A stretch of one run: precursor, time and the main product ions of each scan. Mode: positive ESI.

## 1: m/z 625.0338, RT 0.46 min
622.028:100 623.032:18 540.006:12 477.990:5 558.016:4 475.994:3 393.970:3 455.989:2 541.009:2

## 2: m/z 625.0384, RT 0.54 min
622.028:100 623.031:18 540.006:11 477.990:5 558.017:4 393.971:3 475.993:3 455.987:2

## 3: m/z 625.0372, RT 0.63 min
622.029:100 623.031:18 540.007:12 477.989:4 558.016:4 475.994:3 393.971:2 455.988:2

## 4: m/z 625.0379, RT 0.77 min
622.029:100 623.032:19 540.006:12 477.990:5 558.018:4 475.994:3 393.972:3 455.987:2

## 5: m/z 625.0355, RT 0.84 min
622.029:100 623.031:18 540.006:12 477.990:5 558.017:4 393.970:3 475.995:2 455.988:2

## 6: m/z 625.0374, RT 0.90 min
622.029:100 623.032:18 540.007:12 477.990:5 558.015:3 475.994:3 393.970:3 455.988:2

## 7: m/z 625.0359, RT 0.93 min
622.029:100 623.032:18 540.007:12 477.990:4 558.019:3 393.971:3 475.996:2 455.988:2

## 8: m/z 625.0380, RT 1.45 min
622.029:100 623.032:19 540.006:12 477.990:5 558.017:4 393.971:3 475.993:3 455.990:2

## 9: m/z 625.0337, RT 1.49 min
622.029:100 623.032:18 540.006:13 477.990:5 558.017:4 393.970:3 475.994:3 455.987:2 541.008:2

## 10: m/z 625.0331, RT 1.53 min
622.029:100 623.031:19 540.006:12 477.989:4 558.017:3 393.971:2 475.994:2

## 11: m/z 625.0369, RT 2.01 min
622.028:100 623.031:18 540.005:12 477.990:5 558.018:4 393.971:3 475.995:2 455.988:2 413.977:2

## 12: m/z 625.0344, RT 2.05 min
622.029:100 623.032:17 540.006:12 477.990:4 558.017:3 475.994:2 393.970:2 455.989:2

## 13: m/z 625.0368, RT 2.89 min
622.029:100 623.032:19 540.006:12 477.990:5 558.018:3 475.993:2 393.972:2 455.987:2

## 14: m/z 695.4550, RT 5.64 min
695.451:100 398.242:14

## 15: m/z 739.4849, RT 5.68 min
739.480:100 437.190:11 398.244:7 363.177:4 439.205:4

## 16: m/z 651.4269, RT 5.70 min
651.428:100 651.352:4

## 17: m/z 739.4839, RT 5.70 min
739.489:100 437.190:14 398.246:6 295.154:5 235.136:5

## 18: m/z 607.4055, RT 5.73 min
607.403:100 437.194:55 438.197:7 511.125:5 323.150:4

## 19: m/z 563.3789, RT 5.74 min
563.378:100 437.193:18 386.121:5 236.967:4 277.073:4 279.126:3

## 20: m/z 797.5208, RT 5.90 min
797.522:100 437.194:82 438.194:28 439.201:6 385.182:4 794.452:4 123.041:3 151.073:3

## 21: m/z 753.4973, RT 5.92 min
753.498:100 437.195:47 438.195:12 750.388:4 751.408:3

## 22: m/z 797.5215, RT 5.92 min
797.523:100 437.193:71 438.197:18 383.203:5 383.167:5 794.438:4 381.186:4

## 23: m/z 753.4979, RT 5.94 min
753.497:100 437.199:21 438.196:9 439.209:2

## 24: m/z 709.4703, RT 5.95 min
709.471:100 437.193:12 295.151:3 80.948:3 438.204:2

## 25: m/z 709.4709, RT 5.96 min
709.471:100 437.195:9 438.196:2 193.083:1

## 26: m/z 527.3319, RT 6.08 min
527.328:100 93.067:6 251.119:5 209.080:5 320.067:5 260.139:5

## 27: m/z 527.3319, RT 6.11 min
527.331:100 524.324:5 89.059:5 137.058:5 209.071:5 525.309:4

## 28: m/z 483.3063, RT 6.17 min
483.303:100 133.086:14 111.077:5

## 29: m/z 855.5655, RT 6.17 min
855.565:100 644.014:2

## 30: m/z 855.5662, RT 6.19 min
855.564:100

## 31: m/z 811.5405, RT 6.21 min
811.539:100 267.117:1

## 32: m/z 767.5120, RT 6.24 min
767.513:100 311.151:3

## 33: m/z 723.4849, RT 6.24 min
723.487:100 153.096:3 147.100:2

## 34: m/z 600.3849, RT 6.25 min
600.377:100 133.087:9 139.005:4 597.883:4 195.100:3 101.094:3 311.143:3 123.042:3 157.018:3 101.057:3 597.363:3

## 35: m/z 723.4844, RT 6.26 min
723.485:100 197.075:2 311.156:2 179.068:2 341.165:1

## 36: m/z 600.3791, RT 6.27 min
600.379:100 179.103:4 123.040:4 89.063:3 311.146:3 111.047:3 177.115:3 597.380:3 597.868:3

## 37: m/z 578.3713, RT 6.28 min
578.365:100 133.086:4 177.114:3 195.061:3 197.081:3 251.084:2 575.350:2 197.044:2

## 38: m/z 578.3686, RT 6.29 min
578.366:100 89.062:4 101.097:4 145.121:3 133.088:3 197.073:3 123.042:2 315.951:2 147.101:2 576.357:2

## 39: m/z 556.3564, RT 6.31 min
556.348:100 89.060:9 123.043:7 133.085:3 103.075:3 418.247:3 253.141:3 123.081:3 253.102:2

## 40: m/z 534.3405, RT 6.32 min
534.336:100 531.333:11 123.039:7 89.062:6 532.341:5 133.087:4

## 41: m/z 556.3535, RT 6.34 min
556.351:100 554.350:4 89.063:3 139.078:3 181.086:3 237.112:3 147.100:3 133.089:2 264.110:2 417.217:2

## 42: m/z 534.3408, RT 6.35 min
534.338:100 89.059:3 197.083:3 531.349:2

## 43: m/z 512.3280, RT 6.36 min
512.323:100 509.341:5 509.821:4 123.041:3 209.079:3 267.123:3 101.095:3 509.314:3 255.126:3 133.085:3 295.148:2 510.317:2

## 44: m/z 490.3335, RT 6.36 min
279.089:100 89.059:62 487.296:60 145.122:58 204.043:56 87.045:54 280.095:53 460.800:53 313.222:50

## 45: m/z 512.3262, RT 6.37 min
512.324:100 89.060:9 267.119:4 95.086:3 133.087:3 137.060:3 197.081:3 163.110:3 509.317:3 177.087:3

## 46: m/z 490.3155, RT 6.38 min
490.314:100 89.061:11 487.298:8 279.089:8 487.805:7 488.304:7 133.088:6 124.088:5 137.057:5

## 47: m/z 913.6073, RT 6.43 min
913.611:100 913.478:4

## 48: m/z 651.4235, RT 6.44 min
649.411:100 89.060:97 133.084:65 357.149:61 145.123:56 175.105:49

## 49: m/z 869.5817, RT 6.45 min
869.582:100 295.150:2

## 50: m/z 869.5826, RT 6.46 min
869.582:100 869.475:3

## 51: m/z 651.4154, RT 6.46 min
651.409:100 89.060:5 133.086:5 648.407:3 403.238:3 649.373:2 251.129:2 269.137:2

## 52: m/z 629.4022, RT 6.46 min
629.398:100 133.085:5 626.899:3 87.046:3 89.060:3 145.121:2 117.093:2 80.949:2 225.112:2 123.043:2 565.355:2

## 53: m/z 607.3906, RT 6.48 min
607.384:100 89.060:4 103.075:3 605.344:2 133.085:2 123.044:2 147.106:2 137.060:1 196.868:1 251.125:1

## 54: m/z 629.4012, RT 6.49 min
629.398:100 89.061:6 123.043:5 133.087:4 103.075:3 626.038:2 627.384:2 123.080:2

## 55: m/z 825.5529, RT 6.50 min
825.555:100 825.467:5

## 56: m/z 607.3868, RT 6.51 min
607.384:100 89.061:3 604.866:3 159.139:2 133.085:2 101.059:2 604.362:2 145.122:2 605.368:2 147.103:1 335.182:1 293.175:1

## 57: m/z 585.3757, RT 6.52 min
585.370:100 89.061:5 101.098:2 582.368:2 197.076:2 177.123:2 133.085:2 209.073:2 237.113:2 558.017:2 191.125:1 131.071:1

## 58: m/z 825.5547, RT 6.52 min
825.553:100

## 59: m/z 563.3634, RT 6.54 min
563.358:100 89.061:7 133.086:5 177.113:3 560.350:3 147.101:3 101.096:3 123.044:3 145.118:3 505.301:2 123.076:2 561.355:2

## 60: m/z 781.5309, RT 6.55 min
781.530:100 195.038:2 203.162:2

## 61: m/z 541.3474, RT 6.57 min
541.344:100 89.060:5 133.089:3 538.336:3 177.089:2 313.176:2 193.086:2 223.093:2 147.106:2 295.153:2 123.044:2 103.078:2 349.199:2

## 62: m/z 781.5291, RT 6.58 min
781.528:100 311.995:3 123.044:2 295.149:2

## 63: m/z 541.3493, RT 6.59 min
541.345:100 133.086:3 89.060:3 121.105:2 381.190:2 538.836:2 223.101:2 177.089:2 539.351:2

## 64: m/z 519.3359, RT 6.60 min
519.332:100 89.059:4 103.076:3 123.042:3 516.321:3 109.064:2 145.123:2 87.043:2 471.301:2

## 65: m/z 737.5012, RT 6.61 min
737.502:100 702.430:3 159.144:3 115.076:2 323.149:2 253.114:2

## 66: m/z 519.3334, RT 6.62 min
519.332:100 89.062:7 516.824:6 147.102:4 516.320:4 133.085:3 101.062:3 181.087:3 237.111:3 499.303:2

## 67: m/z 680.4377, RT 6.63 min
680.430:100 89.060:5 147.099:3 179.115:2 159.135:2 175.101:2 223.091:2 277.145:2 678.389:2

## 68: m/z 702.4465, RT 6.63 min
702.446:100 133.086:6 137.057:3 209.075:3 419.194:3 644.029:3 89.060:3 295.152:2 221.114:2

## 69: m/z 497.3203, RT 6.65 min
497.317:100 494.315:11 133.085:6 159.139:6 89.059:5 235.137:5 253.101:5 495.321:4 295.115:4 137.060:4 223.091:4

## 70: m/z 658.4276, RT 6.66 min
658.418:100 133.086:5 237.110:2 90.063:2 197.079:2 655.408:2 655.905:2 101.096:2 147.099:2 137.058:2 389.152:2 139.076:2 397.185:2 656.433:2

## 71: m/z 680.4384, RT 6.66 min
680.435:100 133.087:5 677.418:4 145.122:3 177.108:2 103.080:2 678.432:2 195.097:2 90.061:2

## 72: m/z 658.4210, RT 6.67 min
658.419:100 133.085:3 89.060:2 129.090:2 655.922:2 101.063:2 398.090:2 123.039:2 295.151:2 159.137:2 203.173:2

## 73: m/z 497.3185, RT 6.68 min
497.320:100 494.315:10 495.312:6 237.110:5 123.043:5 494.267:4 139.076:4 495.249:4 193.082:4 103.079:3 180.077:3 181.085:3 89.063:3 133.082:3

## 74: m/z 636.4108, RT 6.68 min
636.406:100 633.384:5 133.088:4 145.122:4 634.387:3 89.062:2 633.900:2 117.091:2 83.047:2 209.085:2 293.135:2

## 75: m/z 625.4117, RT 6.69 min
622.029:100 623.032:25 540.006:13 477.990:6 558.018:4 393.970:3 475.994:3 455.989:3 541.010:2 413.976:2

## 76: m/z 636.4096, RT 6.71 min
636.408:100 633.386:6 634.386:3 123.042:2 89.060:2 103.076:2 203.162:2 159.139:2 147.103:2 134.092:2 421.231:2 209.079:1 633.337:1

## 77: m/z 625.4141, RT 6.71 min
622.029:100 623.032:24 540.007:12 477.990:5 558.018:4 455.987:3 393.972:3 475.993:3 541.011:3 415.976:2

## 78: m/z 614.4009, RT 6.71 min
614.394:100 133.086:6 89.059:4 177.110:2 611.903:2 82.949:2 101.060:2 134.090:2 164.109:1 223.094:1 612.704:1 147.099:1

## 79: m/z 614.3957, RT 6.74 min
614.393:100 89.059:4 133.089:4 147.101:3 159.138:3 611.375:2 123.041:2 103.076:2 101.098:2 101.060:1 211.093:1 225.058:1

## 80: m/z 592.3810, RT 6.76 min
592.380:100 101.098:3 89.060:3 101.060:2 159.139:2 589.365:2 133.089:2 589.869:2 255.122:2 251.089:2 137.055:2 492.282:1 102.068:1 237.114:1

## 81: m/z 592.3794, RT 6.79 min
592.379:100 89.060:5 589.878:3 133.084:3 103.076:3 101.096:2 589.390:2 159.138:2 181.075:2 191.070:1

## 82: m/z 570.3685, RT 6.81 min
570.367:100 237.113:4 133.088:4 89.059:3 105.071:2 567.350:2 301.138:2 177.090:2 101.095:2 255.125:2

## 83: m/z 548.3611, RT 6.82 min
548.353:100 89.059:5 545.845:4 103.075:3 271.118:3 101.097:2 147.103:2 545.349:2

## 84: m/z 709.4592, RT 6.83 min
709.455:100 101.061:3 89.060:3 193.082:3 123.042:3 211.096:2

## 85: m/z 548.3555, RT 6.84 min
548.351:100 545.347:6 89.060:5 133.087:3 545.298:3 491.278:3 151.075:2 129.090:2 545.848:2

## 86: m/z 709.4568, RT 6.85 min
709.453:100 133.089:3 147.101:3 707.433:3 145.127:2 706.938:2

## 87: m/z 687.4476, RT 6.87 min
687.439:100 103.077:4 159.139:3 89.062:3 137.057:3 127.076:2 684.438:2 685.333:2 177.112:2 255.128:2 383.212:2

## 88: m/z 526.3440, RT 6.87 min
526.340:100 133.086:5 524.663:5 209.080:4 123.045:4 523.333:3 469.299:3 307.157:3 237.109:3 295.109:3 223.094:3

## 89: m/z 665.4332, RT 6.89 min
665.426:100 662.416:4 133.090:3 89.061:3 203.166:2 213.108:2 117.089:2 101.096:2 663.440:2 131.090:2 145.122:2 83.088:2 369.188:2 449.211:2

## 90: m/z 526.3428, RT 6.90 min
526.339:100 89.061:10 469.291:7 133.087:5 523.832:5 121.061:4 523.317:4 255.119:3 281.132:3 225.077:3 251.123:3

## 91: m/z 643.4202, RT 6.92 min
643.413:100 133.087:9 89.062:4 159.139:4 223.094:3 211.091:3 123.042:3 253.105:2 431.247:2 640.409:2 137.056:2 369.187:2

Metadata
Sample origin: Diceros bicornis
Mass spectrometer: maXis
Study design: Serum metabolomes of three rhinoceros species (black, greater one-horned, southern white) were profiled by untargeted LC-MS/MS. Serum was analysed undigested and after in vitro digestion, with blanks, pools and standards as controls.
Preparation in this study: Serum extracted with methanol; C18 reversed-phase UHPLC on Bruker maXis Q-TOF, positive mode LC-MS/MS.
Treatment: undigested
Material: serum
Extract: methanol
Study: SD Zoo - Rhino serum - 2020
Repository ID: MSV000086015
